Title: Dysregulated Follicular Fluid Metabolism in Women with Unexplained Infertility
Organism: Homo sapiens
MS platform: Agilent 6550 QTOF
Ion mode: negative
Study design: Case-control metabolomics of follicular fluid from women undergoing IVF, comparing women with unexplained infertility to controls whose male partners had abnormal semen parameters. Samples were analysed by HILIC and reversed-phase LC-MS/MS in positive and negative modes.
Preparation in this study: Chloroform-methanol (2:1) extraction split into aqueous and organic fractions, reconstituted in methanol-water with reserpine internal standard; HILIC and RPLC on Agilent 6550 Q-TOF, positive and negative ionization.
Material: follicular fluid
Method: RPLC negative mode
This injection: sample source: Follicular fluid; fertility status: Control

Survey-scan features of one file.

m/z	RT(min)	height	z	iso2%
535.007	5.72	5.3e2	-	-
403.151	5.72	4.1e2	-	-
367.061	5.74	3.7e3	1	-
265.843	5.74	2.6e3	-	-
619.325	5.74	1.7e3	-	-
322.984	5.74	1.5e3	-	-
419.002	5.74	1.1e3	-	-
466.999	5.74	1.0e3	-	-
282.994	5.74	1.0e3	-	-
481.003	5.74	9.6e2	-	-
288.991	5.74	9.4e2	-	-
402.041	5.74	8.5e2	-	-
518.994	5.74	6.8e2	-	-
144.043	5.74	4.9e2	-	-
134.889	5.76	4.8e3	-	-
400.995	5.76	1.4e3	-	-
290.982	5.76	1.2e3	-	-
220.979	5.76	1.2e3	-	-
412.998	5.76	1.2e3	-	-
398.994	5.76	1.1e3	-	-
426.992	5.76	9.2e2	-	-
222.993	5.76	9.1e2	-	-
159.856	5.76	9.0e2	-	-
621.324	5.76	7.7e2	-	-
339.174	5.76	6.5e2	-	-
279.121	5.76	6.5e2	-	-
213.995	5.76	5.9e2	-	-
549.000	5.76	5.9e2	-	-
158.980	5.76	4.6e2	-	-
228.983	5.77	1.8e3	-	-
255.226	5.77	1.4e3	-	-
258.990	5.77	1.1e3	-	-
274.984	5.77	1.0e3	-	-
445.003	5.77	1.0e3	-	-
493.939	5.77	7.5e2	-	-
196.998	5.77	6.6e2	-	-
171.014	5.77	5.8e2	-	-
345.140	5.79	1.6e3	-	-
271.829	5.79	1.1e3	-	-
168.988	5.79	7.1e2	-	-
522.998	5.79	6.4e2	-	-
511.018	5.79	5.5e2	-	-
172.999	5.79	5.3e2	-	-
462.167	5.84	3.3e3	1	-
448.997	5.84	1.4e3	-	-
430.996	5.84	1.2e3	-	-
284.987	5.84	1.2e3	-	-
267.842	5.84	9.6e2	-	-
334.000	5.84	8.6e2	-	-
331.144	5.84	5.9e2	-	-
263.846	5.86	4.0e3	-	-
330.980	5.86	2.2e3	-	-
157.858	5.86	1.6e3	-	-
282.974	5.86	1.4e3	-	-
262.990	5.86	1.2e3	-	-
238.087	5.86	1.2e3	-	-
458.994	5.86	8.4e2	-	-
433.140	5.86	6.4e2	-	-
532.997	5.86	6.3e2	-	-
441.208	5.86	5.4e2	-	-
576.266	5.86	5.4e2	-	-
314.875	5.86	5.4e2	-	-
283.183	5.86	5.4e2	-	-
187.867	5.88	4.3e3	-	-
179.836	5.88	2.1e3	-	-
443.147	5.88	1.4e3	-	-
202.988	5.88	1.0e3	-	-
168.832	5.88	8.2e2	-	-
520.129	5.88	7.8e2	-	-
314.097	5.88	6.5e2	-	-
159.874	5.88	5.3e2	-	-
177.839	5.89	2.3e3	-	-
455.001	5.89	1.7e3	-	-
334.987	5.89	1.6e3	-	-
342.980	5.89	1.6e3	-	-
498.992	5.89	7.9e2	-	-
246.090	5.89	7.8e2	-	-
268.792	5.89	7.7e2	-	-
198.996	5.89	7.2e2	-	-
515.005	5.89	7.0e2	-	-
536.994	5.89	5.9e2	-	-
542.996	5.89	4.9e2	-	-
184.872	5.93	3.3e3	-	-
437.004	5.93	1.5e3	-	-
214.989	5.93	1.3e3	-	-
299.822	5.93	1.1e3	-	-
212.994	5.93	8.0e2	-	-
409.175	5.93	7.8e2	-	-
183.874	5.93	5.7e2	-	-
465.048	5.93	4.6e2	-	-
351.119	5.95	2.6e3	-	-
423.131	5.95	1.3e3	-	-
221.115	5.95	9.7e2	-	-
431.163	5.95	9.6e2	-	-
198.978	5.95	7.7e2	-	-
442.010	5.95	4.9e2	-	-
350.990	5.96	2.0e3	-	-
431.141	5.96	1.5e3	-	-
326.986	5.96	1.4e3	-	-
312.989	5.96	1.4e3	-	-
406.992	5.96	1.3e3	-	-
328.986	5.96	1.3e3	-	-
221.149	5.96	1.2e3	-	-
351.034	5.96	1.2e3	-	-
264.847	5.96	1.1e3	-	-
262.985	5.96	1.0e3	-	-
255.154	5.96	1.0e3	-	-
501.002	5.96	8.8e2	-	-
158.915	5.96	7.9e2	-	-
166.916	5.96	7.6e2	-	-
193.156	5.96	6.9e2	-	-
261.808	5.96	5.3e2	-	-
253.135	5.96	5.2e2	-	-
522.985	5.96	5.0e2	-	-
189.864	5.98	1.1e3	-	-
220.998	5.98	8.8e2	-	-
261.011	5.98	8.5e2	-	-
509.009	5.98	8.3e2	-	-
332.985	6.02	1.6e3	-	-
378.987	6.02	1.6e3	-	-
474.997	6.02	1.3e3	-	-
339.173	6.02	9.9e2	-	-
208.985	6.02	8.4e2	-	-
168.984	6.02	7.9e2	-	-
217.846	6.02	7.6e2	-	-
154.924	6.02	6.9e2	-	-
249.180	6.02	6.2e2	-	-
511.244	6.02	5.7e2	-	-
280.981	6.06	1.8e3	-	-
228.983	6.06	1.6e3	-	-
334.984	6.06	1.6e3	-	-
451.002	6.06	1.4e3	-	-
214.992	6.06	1.1e3	-	-
167.016	6.06	9.7e2	-	-
303.046	6.06	7.7e2	-	-
443.891	6.06	5.8e2	-	-
260.782	6.06	5.6e2	-	-
329.224	6.10	2.6e3	-	-
355.151	6.10	2.0e3	-	-
242.978	6.10	2.0e3	-	-
225.840	6.10	1.8e3	-	-
453.001	6.10	1.3e3	-	-
424.991	6.10	1.2e3	-	-
233.857	6.10	1.2e3	-	-
477.002	6.10	1.1e3	-	-
143.103	6.10	9.5e2	-	-
206.985	6.10	8.4e2	-	-
159.852	6.10	8.4e2	-	-
243.153	6.10	8.2e2	-	-
329.149	6.10	6.6e2	-	-
263.126	6.10	6.6e2	-	-
453.123	6.12	2.4e3	-	-
290.985	6.12	1.8e3	-	-
244.978	6.12	1.2e3	-	-
455.120	6.12	1.0e3	-	-
176.831	6.12	9.3e2	-	-
283.183	6.12	9.2e2	-	-
301.114	6.12	9.0e2	-	-
279.147	6.12	8.2e2	-	-
549.190	6.12	6.7e2	-	-
220.845	6.13	2.1e3	-	-
240.986	6.13	1.4e3	-	-
169.118	6.13	1.4e3	-	-
296.988	6.13	1.4e3	-	-
438.996	6.13	1.3e3	-	-
352.121	6.13	6.7e2	-	-
543.007	6.13	6.1e2	-	-
170.867	6.13	5.6e2	-	-
349.103	6.15	2.8e3	-	-
366.989	6.15	1.7e3	-	-
270.976	6.15	1.2e3	-	-
283.186	6.15	1.0e3	-	-
492.997	6.15	9.6e2	-	-
176.832	6.15	9.4e2	-	-
356.155	6.15	8.7e2	-	-
464.292	6.15	8.3e2	-	-
433.212	6.15	8.1e2	-	-
135.890	6.15	7.3e2	-	-
562.998	6.15	7.2e2	-	-
110.904	6.15	7.1e2	-	-
172.999	6.15	5.5e2	-	-
267.117	6.17	5.3e3	1	-
525.209	6.17	2.4e3	-	-
223.128	6.17	2.4e3	-	-
350.997	6.17	1.9e3	-	-
381.172	6.17	1.8e3	-	-
348.984	6.17	1.8e3	-	-
547.191	6.17	1.6e3	1	-
166.989	6.17	1.3e3	-	-
505.252	6.17	1.1e3	-	-
443.204	6.17	8.0e2	-	-
556.998	6.17	6.4e2	-	-
321.165	6.17	6.1e2	-	-
382.132	6.18	2.2e3	-	-
420.213	6.18	1.4e3	-	-
230.876	6.18	1.2e3	-	-
432.211	6.18	1.1e3	-	-
283.254	6.18	8.9e2	-	-
468.188	6.18	8.6e2	-	-
214.987	6.18	8.5e2	-	-
